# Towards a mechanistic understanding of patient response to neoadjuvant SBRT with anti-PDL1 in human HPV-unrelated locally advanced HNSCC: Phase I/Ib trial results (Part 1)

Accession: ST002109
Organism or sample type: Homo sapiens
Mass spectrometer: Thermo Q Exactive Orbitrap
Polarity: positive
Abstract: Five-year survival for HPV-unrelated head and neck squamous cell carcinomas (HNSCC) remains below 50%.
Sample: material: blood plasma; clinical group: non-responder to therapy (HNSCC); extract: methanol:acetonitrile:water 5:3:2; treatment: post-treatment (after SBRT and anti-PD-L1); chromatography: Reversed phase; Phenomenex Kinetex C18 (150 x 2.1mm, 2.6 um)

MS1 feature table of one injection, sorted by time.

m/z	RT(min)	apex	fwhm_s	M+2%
538.264	2.14	9.3e3	2	-
179.106	2.14	9.3e3	3	-
213.196	2.14	9.3e3	3	-
299.149	2.14	9.1e3	3	-
153.139	2.14	8.5e3	5	-
201.185	2.14	7.8e3	3	-
226.199	2.14	7.7e3	4	-
488.300	2.14	6.9e3	3	-
381.329	2.14	4.8e3	2	-
538.150	2.14	4.4e3	3	-
437.193	2.15	4.0e4	4	-
137.132	2.15	1.1e4	2	-
258.279	2.15	7.8e3	3	-
81.071	2.15	6.2e3	3	-
227.154	2.15	4.4e3	3	-
212.201	2.15	1.1e5	3	-
83.082	2.15	1.1e4	4	-
302.305	2.17	4.0e3	2	-
256.299	2.18	8.1e4	4	-
398.326	2.18	1.5e4	4	-
312.159	2.19	1.4e4	3	-
302.232	2.19	1.1e4	3	-
448.342	2.20	1.5e4	3	-
170.096	2.20	6.5e3	10	-
307.188	2.20	4.3e3	2	-
256.061	2.20	4.3e3	3	-
279.206	2.20	1.2e4	2	-
424.341	2.21	1.9e5	3	4
146.117	2.21	2.4e4	4	-
616.176	2.21	1.4e4	8	-
195.101	2.21	1.2e4	4	-
296.295	2.21	7.5e3	11	-
298.346	2.21	7.4e3	2	-
295.227	2.21	6.9e3	2	-
122.060	2.21	4.7e3	5	-
228.030	2.21	4.5e3	4	-
251.200	2.21	3.6e3	3	-
281.165	2.22	3.3e4	4	-
118.064	2.22	5.2e3	9	-
227.200	2.22	4.7e3	4	-
